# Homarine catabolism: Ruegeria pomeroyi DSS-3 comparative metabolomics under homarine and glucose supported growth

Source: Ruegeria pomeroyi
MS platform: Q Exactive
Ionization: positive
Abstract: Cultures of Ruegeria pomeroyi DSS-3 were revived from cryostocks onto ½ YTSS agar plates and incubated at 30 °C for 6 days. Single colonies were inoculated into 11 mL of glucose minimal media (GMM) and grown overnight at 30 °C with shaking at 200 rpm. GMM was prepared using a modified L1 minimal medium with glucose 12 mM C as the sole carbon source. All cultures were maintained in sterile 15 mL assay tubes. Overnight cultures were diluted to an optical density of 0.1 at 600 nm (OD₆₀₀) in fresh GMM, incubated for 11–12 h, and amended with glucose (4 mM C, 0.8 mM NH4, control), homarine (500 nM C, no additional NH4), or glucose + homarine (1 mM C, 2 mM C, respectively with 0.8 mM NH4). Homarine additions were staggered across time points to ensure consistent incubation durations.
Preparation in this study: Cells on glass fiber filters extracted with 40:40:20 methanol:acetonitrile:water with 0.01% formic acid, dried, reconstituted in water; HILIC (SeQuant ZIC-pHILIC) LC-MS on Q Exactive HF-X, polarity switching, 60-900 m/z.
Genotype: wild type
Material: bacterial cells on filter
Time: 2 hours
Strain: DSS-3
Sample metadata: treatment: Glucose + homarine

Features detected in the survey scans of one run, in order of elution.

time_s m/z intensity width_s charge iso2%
678 112.0760 1.8e4 6 - -
678 172.0968 1.8e4 5 - -
679 440.1332 8.2e4 14 - -
679 115.1233 3.8e4 38 - -
679 92.0712 2.9e4 10 - -
679 140.0819 2.8e4 11 - -
679 176.1030 2.8e4 9 - -
679 111.0668 2.4e4 13 - -
679 250.1780 1.6e4 7 - -
680 252.1442 5.2e4 53 - -
680 112.0621 4.0e4 9 - -
680 140.0214 2.3e4 10 - -
680 122.0270 2.2e4 11 - -
680 176.1394 4.4e4 80 - -
680 336.0873 3.0e4 7 - -
680 109.1016 2.9e4 10 - -
680 148.1122 2.8e4 10 - -
681 386.0681 1.1e5 16 - -
681 255.0950 4.7e4 8 - -
681 290.0804 2.5e4 12 - -
682 637.1569 9.8e4 8 - -
682 408.0501 5.8e4 9 - -
682 564.1429 5.7e4 7 - -
682 191.1107 3.8e4 25 - -
683 119.0687 4.6e4 118 - -
684 100.0762 1.6e5 651 - -
684 93.0219 6.8e4 105 - -
684 366.1442 6.6e4 5 - -
684 270.1481 6.1e4 10 - -
684 75.1005 5.4e4 17 - -
684 123.9277 5.4e4 6 - -
684 519.1790 5.0e4 8 - -
685 345.0839 1.2e5 16 - -
685 615.1744 1.0e5 4 - -
685 186.0165 5.3e4 7 - -
686 242.0787 1.1e5 7 - -
686 323.1017 1.0e5 21 - -
686 179.0484 6.8e4 12 - -
686 105.0451 5.5e4 20 - -
686 91.0548 4.6e4 11 - -
687 91.0507 1.3e5 5 - -
687 81.0454 1.2e5 337 - -
687 268.0605 1.1e5 5 - -
687 85.0411 1.0e5 6 - -
687 116.0709 9.5e4 7 - -
687 113.0461 9.0e4 7 - -
688 106.0866 1.6e5 114 - -
688 227.0339 1.4e5 18 - -
688 90.0919 1.1e5 21 - -
689 147.0918 8.9e4 9 - -
690 228.0688 1.3e5 8 - -
690 177.0328 9.6e4 14 - -
691 516.0580 1.3e5 10 - -
691 91.0296 1.2e5 19 - -
691 73.0403 8.1e4 21 - -
692 138.0914 1.4e5 19 - -
692 317.0951 1.0e5 13 - -
692 123.9296 9.3e4 7 - -
692 248.0195 8.7e4 12 - -
693 141.0004 1.0e5 17 - -
693 226.7664 1.0e5 6 - -
693 107.0608 1.6e5 16 - -
694 82.0657 1.5e5 19 - -
694 199.0438 1.4e5 7 - -
694 223.0965 1.2e5 752 - -
696 325.9969 1.6e5 13 - -
696 123.9752 8.0e4 9 - -
697 79.0423 9.5e4 8 - -
699 480.1138 1.4e5 19 - -
699 147.0918 9.3e4 14 - -
700 97.0765 1.6e5 4 - -
700 87.0559 1.3e5 9 - -
700 73.0767 8.9e4 7 - -
700 103.0870 8.8e4 6 - -
701 317.0954 1.5e5 9 - -
701 175.1078 1.1e5 7 - -
701 102.0918 8.7e4 14 - -
701 202.0711 7.9e4 8 - -
702 241.0795 1.4e5 11 - -
702 248.0197 1.2e5 8 - -
703 186.0163 7.9e4 6 - -
703 339.0651 7.2e4 6 - -
703 339.3451 6.7e4 22 - -
703 105.0449 6.7e4 5 - -
703 127.0729 4.8e4 26 - -
704 278.1235 8.1e4 7 - -
704 158.1540 4.9e4 26 - -
704 97.0844 4.3e4 6 - -
704 145.0972 3.0e4 18 - -
705 361.0592 1.7e5 12 - -
705 248.1128 1.2e5 8 - -
705 214.0063 3.8e4 14 - -
706 241.1546 4.3e4 123 - -
706 346.0465 4.2e4 4 - -
706 501.2131 4.1e4 7 - -
706 93.0743 3.9e4 30 - -
706 102.0343 3.1e4 9 - -
706 163.0754 3.0e4 44 - -
707 172.1161 6.2e4 21 - -
707 72.0451 5.1e4 14 - -
707 290.2688 3.1e4 48 - -
707 127.0504 2.3e4 19 - -
707 545.1771 2.2e4 4 - -
708 392.1161 7.6e4 17 - -
708 540.1635 4.0e4 12 - -
708 89.0351 3.9e4 13 - -
708 132.1020 2.7e4 72 - -
708 111.0808 2.3e4 5 - -
708 179.1259 1.6e4 7 - -
709 546.1812 1.1e5 11 - -
709 384.1148 9.6e4 12 - -
709 375.1390 5.8e4 15 - -
709 60.0674 3.4e4 16 - -
709 191.1108 3.1e4 20 - -
709 240.1425 2.8e4 27 - -
709 524.1859 2.6e4 7 - -
709 363.0358 5.5e4 11 - -
709 430.1958 5.0e4 8 - -
709 344.0138 3.8e4 12 - -
709 744.1294 2.9e4 8 - -
709 73.0476 2.2e4 9 - -
709 152.0818 2.1e4 10 - -
709 96.0561 1.8e4 7 - -
710 355.1636 6.7e4 13 - -
710 119.0687 4.8e4 176 - -
710 301.1320 3.3e4 14 - -
710 156.0768 2.7e4 20 - -
710 184.0580 2.2e4 11 - -
710 722.1480 2.0e4 6 - -
710 151.1312 2.0e4 25 - -
710 336.3261 1.8e4 6 - -
710 140.0567 1.7e4 16 - -
710 166.0863 1.6e4 7 - -
711 98.0605 9.3e4 13 - -
711 194.1177 8.9e4 333 1 -
711 395.1176 5.7e4 12 - -
711 140.0374 3.7e4 43 - -
711 164.0069 2.4e4 14 - -
711 587.2301 2.1e4 6 - -
711 389.9729 1.8e4 9 - -
711 167.1068 1.6e4 78 - -
712 105.0744 1.3e5 49 - -
712 337.1532 1.2e5 13 - -
712 588.2337 1.2e5 14 1 -
712 133.0591 9.3e4 13 - -
712 731.3025 8.7e4 12 - -
712 367.9916 5.6e4 9 - -
712 374.1945 4.4e4 11 - -
712 139.1230 4.2e4 169 - -
712 132.0769 3.2e4 19 - -
712 161.0961 3.2e4 100 - -
712 302.0196 2.7e4 8 - -
712 269.0744 2.6e4 8 - -
712 730.2983 2.4e4 10 - -
712 212.1435 2.3e4 38 - -
712 143.1543 2.3e4 55 - -
712 120.0560 2.0e4 7 - -
712 458.2274 1.9e4 4 - -
713 87.0447 1.3e5 12 - -
713 365.1055 1.2e5 55 1 -
713 102.0456 8.1e4 12 - -
713 164.1434 7.2e4 255 - -
713 89.0424 7.0e4 13 - -
713 169.0802 5.5e4 10 - -
713 564.1945 5.4e4 9 - -
713 586.1760 4.8e4 11 - -
713 204.1175 4.3e4 10 - -
713 186.1070 4.1e4 11 - -
713 220.1332 3.6e4 238 - -
713 105.0451 3.2e4 153 - -
713 128.0708 2.5e4 15 - -
713 139.0503 2.4e4 24 - -
713 211.1693 2.1e4 76 - -
713 153.0738 2.1e4 16 - -
713 263.0877 1.6e4 8 - -
713 343.1540 1.6e4 9 - -
714 225.2074 5.2e4 322 - -
714 335.1084 3.5e4 11 - -
714 399.1276 3.2e4 12 - -
714 175.0714 2.3e4 15 - -
714 69.0342 2.2e4 12 - -
714 199.1805 1.9e4 54 - -
714 100.0874 1.8e4 25 - -
714 215.0877 1.8e4 7 - -
714 160.0969 1.7e4 18 - -
715 96.0449 6.5e4 15 - -
715 251.0639 3.1e4 9 - -
715 291.1187 3.1e4 8 - -
715 242.2227 2.5e4 47 - -
715 234.0973 2.3e4 10 - -
715 526.1491 1.9e4 7 - -
715 171.0843 1.7e4 8 - -
716 488.2013 9.7e4 10 - -
716 170.0452 9.1e4 8 - -
716 397.0856 6.5e4 7 - -
716 532.1654 5.7e4 10 - -
716 307.0956 2.9e4 9 - -
716 247.9931 2.0e4 9 - -
716 96.0813 1.9e4 8 - -
716 487.1980 1.8e4 7 - -
716 319.1420 1.8e4 9 - -
716 303.0672 1.6e4 16 - -
717 262.0922 9.4e4 11 - -
717 321.0928 3.0e4 8 - -
717 137.1155 2.5e4 111 - -
717 387.0385 2.4e4 6 - -
717 302.0844 2.2e4 10 - -
717 315.3006 1.9e4 41 - -
717 157.1700 1.8e4 19 - -
717 204.0867 1.7e4 10 - -
718 232.0193 1.1e5 12 - -
718 288.0144 5.9e4 11 - -
718 63.0642 3.8e4 21 - -
718 91.0548 3.5e4 119 - -
718 106.0529 2.4e4 26 - -
718 316.1141 2.2e4 9 - -
718 156.0267 2.1e4 16 - -
718 229.0819 1.8e4 13 - -
718 181.0114 1.6e4 8 - -
719 183.0266 3.6e4 10 - -
719 178.0712 2.2e4 13 - -
719 226.7612 1.7e4 35 - -
720 74.0243 8.0e4 15 - -
720 212.0221 7.0e4 14 - -
720 157.0609 2.5e4 19 - -
721 141.0004 6.6e4 57 - -
721 116.0345 5.5e4 15 - -
721 347.0436 3.7e4 13 - -
721 252.1442 2.7e4 56 - -
721 156.1020 2.4e4 176 - -
721 355.0104 2.2e4 8 - -
721 325.0617 1.9e4 8 - -
721 217.0888 1.8e4 61 - -
721 319.0448 1.8e4 13 - -
721 329.2797 1.7e4 94 - -
721 185.1280 1.6e4 103 - -
721 179.1260 1.6e4 39 - -
722 193.9827 4.3e4 15 - -
722 176.1394 4.0e4 139 - -
722 333.0281 3.6e4 9 - -
722 86.0970 1.7e4 25 - -
722 192.1748 1.7e4 39 - -
723 102.0666 7.0e4 4 - -
723 69.0455 6.7e4 4 - -
723 103.0507 4.4e4 6 - -
723 126.1028 2.8e4 13 - -
723 92.0711 2.8e4 81 - -
723 133.0618 2.5e4 10 - -
723 122.0270 2.4e4 39 - -
723 117.1025 2.1e4 18 - -
723 150.1027 1.7e4 27 - -
723 258.1087 1.6e4 14 - -
723 170.1288 1.6e4 9 - -
723 154.0863 1.6e4 127 - -
723 172.0968 1.6e4 42 - -
724 60.0582 1.7e5 18 - -
724 123.0918 4.8e4 189 - -
724 199.9906 4.0e4 13 - -
724 254.0447 2.3e4 15 - -
724 144.1384 1.8e4 6 - -
725 261.1210 7.6e4 74 - -
725 198.0373 5.4e4 13 - -
725 164.0554 1.7e4 14 - -
725 278.9948 1.7e4 16 - -
726 130.0864 5.7e4 16 - -
726 560.0791 4.4e4 13 - -
726 314.0748 2.4e4 14 - -
726 138.9689 2.2e4 132 - -
726 582.0603 1.6e4 6 - -
727 159.0765 1.2e5 13 1 -
727 335.0638 7.6e4 14 1 -
727 198.0849 6.0e4 12 - -
727 241.0311 2.2e4 20 - -
728 272.9802 4.4e4 13 - -
728 299.1043 2.0e4 11 - -
728 235.0805 1.9e4 53 - -
728 249.0457 1.6e4 8 - -
729 98.9846 7.5e4 13 - -
729 250.0921 5.1e4 11 - -
729 179.0352 4.4e4 16 - -
729 320.0828 2.8e4 12 - -
729 141.0659 1.8e4 18 - -
729 154.0975 1.7e4 16 - -
729 136.0870 1.6e4 21 - -
730 306.1295 1.2e5 11 1 -
730 173.0211 7.3e4 13 - -
730 227.0638 7.0e4 11 - -
730 195.0029 5.1e4 10 - -
730 328.1116 4.9e4 9 - -
730 216.9849 3.5e4 12 - -
730 310.1130 3.1e4 13 - -
730 294.9620 3.1e4 11 - -
730 187.0713 2.0e4 6 - -
730 129.1024 1.8e4 24 - -
731 140.0107 3.4e4 11 - -
731 250.9984 2.4e4 14 - -
731 93.0452 2.3e4 35 - -
731 478.8650 2.1e4 38 - -
731 262.1243 1.7e4 37 - -
731 208.1697 1.6e4 58 - -
732 60.0674 3.0e4 28 - -
732 396.9161 2.5e4 40 - -
732 552.8706 1.9e4 31 - -
732 203.1139 1.8e4 16 - -
733 273.1193 3.6e4 13 - -
733 236.0721 3.4e4 116 - -
733 474.8935 2.4e4 33 - -
734 189.0049 5.7e4 11 - -
734 238.0744 3.0e4 9 - -
734 275.1349 2.9e4 10 - -
734 227.0815 2.2e4 11 - -
734 182.9969 2.2e4 10 - -
735 276.1668 3.7e4 14 - -
735 243.0591 3.1e4 10 - -
735 352.9090 2.6e4 35 - -
735 239.0339 1.8e4 10 - -
735 311.0565 1.8e4 7 - -
735 274.9316 1.6e4 30 - -
735 188.0319 1.6e4 27 - -
736 162.9978 9.8e4 10 - -
736 116.0709 7.8e4 16 - -
736 184.9799 3.1e4 10 - -
736 391.9605 2.0e4 73 - -
736 265.0410 1.5e4 8 - -
737 98.0605 5.3e4 13 - -
737 246.1561 3.7e4 20 - -
737 248.1605 1.9e4 11 - -
738 218.1498 2.8e4 16 - -
738 193.0948 2.3e4 57 - -
738 154.0533 1.9e4 11 - -
739 325.0431 8.9e4 13 - -
739 347.0249 3.2e4 14 - -
740 127.0253 9.3e4 10 - -
740 84.9119 2.2e4 110 - -
740 608.0883 2.1e4 13 - -
740 744.2173 2.1e4 13 - -
740 238.9765 1.9e4 10 - -
741 214.0572 2.0e4 6 - -
741 258.0211 1.9e4 10 - -
741 360.0275 1.6e4 13 - -
741 182.9699 1.6e4 9 - -
742 195.0126 6.6e4 10 - -
742 232.9684 3.2e4 10 - -
742 190.0571 2.7e4 11 - -
743 60.0582 1.4e5 4 - -
744 250.0510 6.3e4 79 - -
744 172.0243 3.2e4 8 - -
744 384.9978 3.1e4 7 - -
744 187.0213 2.4e4 6 - -
744 268.9700 2.2e4 11 - -
744 257.0744 1.8e4 13 - -
745 235.0924 8.8e4 10 - -
745 358.9960 7.8e4 8 - -
745 206.9667 6.6e4 12 - -
745 251.0513 2.8e4 9 - -
745 270.9647 2.2e4 8 - -
745 214.9691 1.9e4 13 - -
745 247.9841 1.8e4 8 - -
746 267.0288 4.5e4 9 - -
746 232.0193 4.0e4 10 - -
746 380.9779 2.0e4 7 - -
746 137.1073 1.6e4 14 - -
746 281.1107 1.6e4 9 - -
747 212.9746 6.7e4 10 - -
748 489.1070 1.8e4 8 - -
749 259.1289 3.3e4 12 - -
749 355.1166 3.2e4 9 - -
749 250.1778 2.9e4 115 - -
749 340.1356 1.8e4 13 - -
750 60.0582 1.6e5 7 - -
750 321.1033 1.3e5 10 1 -
750 138.0913 6.6e4 7 - -
750 315.0952 4.1e4 10 - -
750 377.0986 2.1e4 9 - -
750 315.0859 1.7e4 9 - -
750 252.0456 2.4e4 89 - -
752 87.0923 1.4e5 5 - -
752 102.0666 9.5e4 4 - -
752 117.0662 9.4e4 4 - -
752 69.0455 9.2e4 4 - -
752 89.0715 8.7e4 4 - -
752 73.0767 8.6e4 4 - -
752 103.0870 7.3e4 4 - -
752 76.0764 5.8e4 6 - -
752 156.9907 5.4e4 5 - -
752 103.0507 5.2e4 6 - -
752 131.0816 5.2e4 8 - -
752 115.0869 3.2e4 4 - -
752 128.0820 2.8e4 6 - -
752 146.0924 2.8e4 5 - -
752 117.1025 2.5e4 12 - -
752 143.0815 2.4e4 15 - -
752 129.1024 2.3e4 7 - -
752 130.0612 2.2e4 31 - -
752 100.0874 2.1e4 9 - -
752 99.0921 2.0e4 17 - -
752 152.0819 1.9e4 67 - -
752 127.0504 1.6e4 54 - -
753 60.0582 1.5e5 7 - -
753 343.0853 2.2e4 12 - -
